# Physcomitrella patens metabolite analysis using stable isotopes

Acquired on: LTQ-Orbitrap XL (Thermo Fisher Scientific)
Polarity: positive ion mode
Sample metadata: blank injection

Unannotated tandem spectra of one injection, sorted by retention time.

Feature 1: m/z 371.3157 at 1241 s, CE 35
strong (>30%): 129.105 147.072 259.067
medium (5-30%): 110.983 241.087 312.285 325.116 329.837 352.915 355.155

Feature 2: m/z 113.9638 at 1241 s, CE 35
strong (>30%): 72.975 84.893 85.939
medium (5-30%): 55.056 57.034 72.017 78.991 97.103 104.928
weak (<5%): 87.049

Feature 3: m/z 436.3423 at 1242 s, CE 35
strong (>30%): 391.041
medium (5-30%): 390.406
weak (<5%): 149.138

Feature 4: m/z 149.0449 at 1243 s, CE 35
strong (>30%): 132.984
weak (<5%): 121.104 131.127

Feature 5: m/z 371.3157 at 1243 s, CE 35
strong (>30%): 128.967 147.048 258.936
medium (5-30%): 111.079 241.025 329.321 353.061 354.330 355.171 362.413

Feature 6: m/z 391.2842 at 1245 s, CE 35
strong (>30%): 148.986 278.897
medium (5-30%): 167.064 259.755 260.731
weak (<5%): 150.099 279.934 348.932 349.870

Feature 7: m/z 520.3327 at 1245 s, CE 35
strong (>30%): 503.145

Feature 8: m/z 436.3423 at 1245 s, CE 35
strong (>30%): 391.072
medium (5-30%): 390.374

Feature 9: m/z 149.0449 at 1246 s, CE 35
strong (>30%): 133.030
medium (5-30%): 121.067
weak (<5%): 131.069

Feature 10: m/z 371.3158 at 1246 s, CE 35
strong (>30%): 129.037 146.969 259.053
medium (5-30%): 240.055 241.055 309.241 324.982 329.875 353.168 355.198

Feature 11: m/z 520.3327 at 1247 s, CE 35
strong (>30%): 503.169
medium (5-30%): 504.316

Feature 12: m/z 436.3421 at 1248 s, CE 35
strong (>30%): 390.956
medium (5-30%): 390.181
weak (<5%): 418.072

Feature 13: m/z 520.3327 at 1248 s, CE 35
strong (>30%): 504.215
medium (5-30%): 503.175

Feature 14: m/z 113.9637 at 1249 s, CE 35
strong (>30%): 73.046 101.930
medium (5-30%): 69.035 69.926 78.994 83.054 86.061 87.098 97.118 98.997

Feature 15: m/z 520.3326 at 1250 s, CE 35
strong (>30%): 503.244
medium (5-30%): 504.210

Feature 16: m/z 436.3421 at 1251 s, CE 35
strong (>30%): 391.086
medium (5-30%): 390.418 418.929
weak (<5%): 413.894 417.704

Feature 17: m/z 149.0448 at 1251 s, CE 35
strong (>30%): 133.014
medium (5-30%): 121.105
weak (<5%): 107.069 131.068

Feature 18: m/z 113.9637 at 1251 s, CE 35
strong (>30%): 69.935 79.064 82.989 86.040 97.108 105.085
medium (5-30%): 68.988 90.936

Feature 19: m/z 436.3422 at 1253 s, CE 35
strong (>30%): 390.963
weak (<5%): 394.858 417.652

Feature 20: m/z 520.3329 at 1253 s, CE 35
strong (>30%): 503.249

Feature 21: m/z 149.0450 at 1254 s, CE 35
strong (>30%): 132.991
medium (5-30%): 121.070

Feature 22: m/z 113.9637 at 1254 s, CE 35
strong (>30%): 72.901
medium (5-30%): 68.068 79.091 96.020 97.122 98.905 105.136

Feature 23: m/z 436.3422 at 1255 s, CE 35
strong (>30%): 390.987
medium (5-30%): 394.774

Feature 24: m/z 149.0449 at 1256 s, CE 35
strong (>30%): 132.999
weak (<5%): 121.090

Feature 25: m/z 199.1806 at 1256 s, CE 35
strong (>30%): 74.059 158.092
medium (5-30%): 100.105 181.090
weak (<5%): 117.123 153.072 163.171

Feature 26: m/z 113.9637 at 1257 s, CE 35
strong (>30%): 73.064 96.094 101.962
medium (5-30%): 69.925 78.968 86.119 87.042 97.002 98.858 100.058

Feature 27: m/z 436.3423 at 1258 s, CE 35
strong (>30%): 390.920
weak (<5%): 418.166

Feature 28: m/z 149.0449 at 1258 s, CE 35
strong (>30%): 133.007
weak (<5%): 121.024

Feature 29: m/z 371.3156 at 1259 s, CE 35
strong (>30%): 128.984 147.012 259.166
medium (5-30%): 111.029 241.085 279.192 329.922 352.996 354.772 355.374

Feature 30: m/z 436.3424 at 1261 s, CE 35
strong (>30%): 390.979

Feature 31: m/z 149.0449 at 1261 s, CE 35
strong (>30%): 133.000
weak (<5%): 107.093 131.059

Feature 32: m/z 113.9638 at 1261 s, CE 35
strong (>30%): 72.058 72.978 85.996 92.928 96.092
medium (5-30%): 70.102 78.963 84.057 96.952 98.984

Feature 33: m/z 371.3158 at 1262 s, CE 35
strong (>30%): 129.115 147.064 240.854 259.128
medium (5-30%): 133.025 326.115 327.284 329.901 352.962 355.209

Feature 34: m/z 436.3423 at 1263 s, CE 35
strong (>30%): 391.067
medium (5-30%): 390.322
weak (<5%): 417.688

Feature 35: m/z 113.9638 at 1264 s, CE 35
strong (>30%): 73.020
medium (5-30%): 68.946 69.905 79.028 86.077 95.910 97.136 104.967

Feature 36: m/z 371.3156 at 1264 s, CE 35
strong (>30%): 129.076 147.017 259.052
medium (5-30%): 111.083 329.896 353.088 355.136
weak (<5%): 133.169 327.243 361.951

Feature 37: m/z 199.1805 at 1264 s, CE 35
strong (>30%): 74.061 158.087
medium (5-30%): 100.130 181.128
weak (<5%): 153.025 184.047

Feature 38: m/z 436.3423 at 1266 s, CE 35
strong (>30%): 390.987

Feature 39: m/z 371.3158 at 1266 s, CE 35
strong (>30%): 129.101 147.073 258.952
medium (5-30%): 110.893 240.951 325.013 329.863 352.999 354.889
weak (<5%): 326.234

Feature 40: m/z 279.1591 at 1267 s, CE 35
strong (>30%): 204.868
medium (5-30%): 148.969 167.159 201.073 237.908 261.206
weak (<5%): 202.199 243.071 263.195 264.092

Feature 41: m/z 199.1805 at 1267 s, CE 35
strong (>30%): 158.006
medium (5-30%): 100.139 117.129 181.036
weak (<5%): 126.978 163.103 178.781 190.246

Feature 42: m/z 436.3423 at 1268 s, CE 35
strong (>30%): 391.069
medium (5-30%): 390.463 425.679
weak (<5%): 429.670

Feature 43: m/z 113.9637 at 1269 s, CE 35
strong (>30%): 69.980 73.067 92.956 96.065
medium (5-30%): 86.086 97.095 99.006 111.150

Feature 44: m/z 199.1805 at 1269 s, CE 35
strong (>30%): 74.044 157.985
medium (5-30%): 100.038 181.139
weak (<5%): 117.078 153.109 163.135 189.851

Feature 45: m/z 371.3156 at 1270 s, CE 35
strong (>30%): 129.083 147.063 240.788 259.142
medium (5-30%): 111.142 329.845 334.886 353.104 354.078 355.115

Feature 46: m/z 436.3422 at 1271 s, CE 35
strong (>30%): 390.961

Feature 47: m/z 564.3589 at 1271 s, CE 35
strong (>30%): 547.329
medium (5-30%): 546.687

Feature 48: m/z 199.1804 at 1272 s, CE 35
strong (>30%): 157.956
medium (5-30%): 100.125 181.029
weak (<5%): 126.994

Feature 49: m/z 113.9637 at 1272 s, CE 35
strong (>30%): 72.995
medium (5-30%): 72.042 79.008 87.041 95.921 98.914 103.871 105.077
weak (<5%): 69.088 99.903

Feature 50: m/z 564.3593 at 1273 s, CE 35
strong (>30%): 547.185
medium (5-30%): 548.283

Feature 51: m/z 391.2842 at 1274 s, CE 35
strong (>30%): 149.008 279.016
medium (5-30%): 167.000 259.785
weak (<5%): 349.895

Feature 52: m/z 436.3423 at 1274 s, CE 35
strong (>30%): 391.150
medium (5-30%): 390.435

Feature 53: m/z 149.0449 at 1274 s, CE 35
strong (>30%): 132.980
medium (5-30%): 121.062

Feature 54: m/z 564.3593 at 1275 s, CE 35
strong (>30%): 548.194

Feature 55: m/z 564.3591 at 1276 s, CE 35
strong (>30%): 547.206
medium (5-30%): 548.221

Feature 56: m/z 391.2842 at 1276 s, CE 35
strong (>30%): 149.039
medium (5-30%): 167.065 278.935

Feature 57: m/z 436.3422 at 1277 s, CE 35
strong (>30%): 391.147

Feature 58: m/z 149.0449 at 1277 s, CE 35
strong (>30%): 133.019
medium (5-30%): 121.126
weak (<5%): 107.055 131.089

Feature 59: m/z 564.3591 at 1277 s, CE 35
strong (>30%): 548.215
weak (<5%): 530.953

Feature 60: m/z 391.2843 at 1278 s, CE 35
strong (>30%): 149.081 278.987
medium (5-30%): 166.973 259.732 278.289
weak (<5%): 150.089 279.967 349.976 373.062

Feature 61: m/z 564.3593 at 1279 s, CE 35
strong (>30%): 547.214
weak (<5%): 546.388

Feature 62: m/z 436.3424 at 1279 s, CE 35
strong (>30%): 390.898
weak (<5%): 418.870

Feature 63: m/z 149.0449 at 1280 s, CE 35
strong (>30%): 133.036
medium (5-30%): 121.015

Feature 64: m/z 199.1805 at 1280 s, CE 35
strong (>30%): 74.048 158.108
medium (5-30%): 100.005 181.159
weak (<5%): 117.133 157.043

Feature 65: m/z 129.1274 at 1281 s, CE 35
strong (>30%): 111.149
medium (5-30%): 69.025 96.965 101.086 109.080 112.036
weak (<5%): 84.018 118.051

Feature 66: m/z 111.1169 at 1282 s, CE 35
strong (>30%): 69.017 90.122
weak (<5%): 83.070

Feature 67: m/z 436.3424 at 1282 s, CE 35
strong (>30%): 390.938
weak (<5%): 149.025

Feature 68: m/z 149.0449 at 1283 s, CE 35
strong (>30%): 132.976
medium (5-30%): 121.050
weak (<5%): 107.044

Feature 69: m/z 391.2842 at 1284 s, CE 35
strong (>30%): 149.102 279.048
medium (5-30%): 167.004
weak (<5%): 261.015 278.308 349.938

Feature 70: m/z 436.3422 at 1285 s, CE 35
strong (>30%): 390.959

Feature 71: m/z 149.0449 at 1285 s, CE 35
strong (>30%): 133.017
medium (5-30%): 121.084

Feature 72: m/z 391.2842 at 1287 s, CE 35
strong (>30%): 149.031 279.016
medium (5-30%): 167.055

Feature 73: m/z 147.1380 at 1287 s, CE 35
strong (>30%): 105.975 119.127
medium (5-30%): 73.087 91.078 102.127 103.108 129.101 130.090 137.882
weak (<5%): 74.102

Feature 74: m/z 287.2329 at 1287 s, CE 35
strong (>30%): 132.107 182.215 200.057 228.046 241.144 245.955 269.096
medium (5-30%): 126.159 247.011 271.042

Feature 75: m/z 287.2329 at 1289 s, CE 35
strong (>30%): 132.173 200.179 228.245 241.200
medium (5-30%): 125.978 130.098 186.234 245.982 246.884 269.215

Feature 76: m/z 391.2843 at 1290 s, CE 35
strong (>30%): 149.050 279.045
medium (5-30%): 167.026 259.903

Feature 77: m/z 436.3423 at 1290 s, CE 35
strong (>30%): 390.964

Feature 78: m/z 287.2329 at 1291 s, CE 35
strong (>30%): 86.055 130.033 200.113 228.170 241.171 245.149 246.910 269.144
medium (5-30%): 245.935 268.182

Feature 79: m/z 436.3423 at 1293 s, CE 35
strong (>30%): 390.916

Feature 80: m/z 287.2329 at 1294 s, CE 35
strong (>30%): 130.125 132.059 182.231 200.083 241.183 246.979 269.145
medium (5-30%): 244.759 245.850 268.039

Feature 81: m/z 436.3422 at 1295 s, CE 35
strong (>30%): 390.983

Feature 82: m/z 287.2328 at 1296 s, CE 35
strong (>30%): 130.116 182.199 200.050 241.237 246.882 269.110
medium (5-30%): 242.099 245.873 268.119 270.090

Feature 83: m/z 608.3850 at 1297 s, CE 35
strong (>30%): 591.301
medium (5-30%): 590.648

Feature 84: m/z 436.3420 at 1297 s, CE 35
strong (>30%): 391.205
medium (5-30%): 418.308
weak (<5%): 354.753

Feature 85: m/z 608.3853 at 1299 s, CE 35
strong (>30%): 591.290

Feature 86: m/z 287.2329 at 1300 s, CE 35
strong (>30%): 132.112 182.191 200.113 241.243 269.092
medium (5-30%): 130.038 161.103 228.134 245.877 246.736

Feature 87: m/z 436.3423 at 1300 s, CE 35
strong (>30%): 391.029
medium (5-30%): 390.353

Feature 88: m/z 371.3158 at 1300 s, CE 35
strong (>30%): 129.119 147.086 240.879 259.090
medium (5-30%): 111.081 326.159 329.770 353.018 355.155
weak (<5%): 335.037

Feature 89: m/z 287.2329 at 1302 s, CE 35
strong (>30%): 86.055 126.136 132.161 182.205 241.169 246.926 269.135
medium (5-30%): 175.145 271.184 273.220

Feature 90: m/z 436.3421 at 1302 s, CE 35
strong (>30%): 390.953
medium (5-30%): 427.342
weak (<5%): 418.175

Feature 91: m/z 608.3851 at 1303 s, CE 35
strong (>30%): 591.354
medium (5-30%): 590.629
weak (<5%): 502.892 547.228

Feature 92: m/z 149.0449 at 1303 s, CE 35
strong (>30%): 133.055
medium (5-30%): 121.121
weak (<5%): 107.117

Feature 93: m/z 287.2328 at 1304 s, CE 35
strong (>30%): 130.152 132.177 182.138 246.985 269.114
medium (5-30%): 226.970 229.148 245.836 264.261 270.953

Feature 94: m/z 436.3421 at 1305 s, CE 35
strong (>30%): 391.147
medium (5-30%): 390.456
weak (<5%): 260.291 417.705

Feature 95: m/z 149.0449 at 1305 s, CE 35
strong (>30%): 133.100
medium (5-30%): 121.073
weak (<5%): 107.074 131.138

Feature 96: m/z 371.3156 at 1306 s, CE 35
strong (>30%): 129.007 147.013 240.748 259.066
medium (5-30%): 111.077 310.997 329.989 353.014 354.051 355.198

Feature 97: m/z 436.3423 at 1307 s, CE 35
strong (>30%): 390.916

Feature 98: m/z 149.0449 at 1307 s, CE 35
strong (>30%): 133.115
weak (<5%): 131.091

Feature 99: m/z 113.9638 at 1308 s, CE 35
strong (>30%): 96.114
medium (5-30%): 69.012 69.975 94.075 98.977
weak (<5%): 79.095 84.064 87.060

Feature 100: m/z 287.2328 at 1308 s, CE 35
strong (>30%): 132.155 182.188 200.218 228.218 241.184 245.752 246.991 269.322
medium (5-30%): 126.058 223.004

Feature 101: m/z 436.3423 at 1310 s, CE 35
strong (>30%): 390.981

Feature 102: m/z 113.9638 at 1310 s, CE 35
strong (>30%): 72.927 92.920
medium (5-30%): 69.097 87.070 96.032 98.972
weak (<5%): 82.008

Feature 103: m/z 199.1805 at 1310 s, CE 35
strong (>30%): 157.951
medium (5-30%): 100.112 181.118
weak (<5%): 127.023 153.131 163.154

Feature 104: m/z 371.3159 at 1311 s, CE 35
strong (>30%): 128.965 147.061 241.000 258.945
medium (5-30%): 111.128 240.126 299.317 330.357 352.962 355.071

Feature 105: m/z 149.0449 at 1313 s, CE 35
strong (>30%): 133.030
weak (<5%): 121.116 131.065

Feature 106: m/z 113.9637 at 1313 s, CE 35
strong (>30%): 72.093 73.035 96.018 97.010
medium (5-30%): 52.009 71.098 84.057 85.089 86.906 99.093

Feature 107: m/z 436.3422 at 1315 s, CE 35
strong (>30%): 391.182
medium (5-30%): 390.437

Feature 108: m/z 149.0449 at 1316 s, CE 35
strong (>30%): 133.073
medium (5-30%): 120.967

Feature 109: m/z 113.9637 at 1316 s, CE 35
strong (>30%): 73.047
medium (5-30%): 79.033 86.085 96.039 97.092 99.048 99.874 102.995
weak (<5%): 55.086 71.062

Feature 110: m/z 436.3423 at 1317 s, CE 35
strong (>30%): 390.963
weak (<5%): 395.056 418.515

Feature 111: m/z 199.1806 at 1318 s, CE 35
strong (>30%): 74.056 158.026
medium (5-30%): 100.046 181.103
weak (<5%): 153.046 163.191

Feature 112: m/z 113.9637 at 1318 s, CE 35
strong (>30%): 72.986 92.943 101.962
medium (5-30%): 56.912 68.021 72.036 79.102 84.038 86.063 96.041

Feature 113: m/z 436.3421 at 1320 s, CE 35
strong (>30%): 390.951
medium (5-30%): 417.903

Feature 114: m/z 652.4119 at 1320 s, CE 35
strong (>30%): 635.333
medium (5-30%): 634.660

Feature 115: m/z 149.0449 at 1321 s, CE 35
strong (>30%): 132.987
weak (<5%): 121.163

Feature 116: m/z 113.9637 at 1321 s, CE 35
strong (>30%): 73.019 96.113 96.920 98.995
medium (5-30%): 81.033 87.089 111.964

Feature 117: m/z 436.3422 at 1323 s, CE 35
strong (>30%): 391.095
medium (5-30%): 390.377

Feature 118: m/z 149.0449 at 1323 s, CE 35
strong (>30%): 133.054
medium (5-30%): 121.064
weak (<5%): 107.116
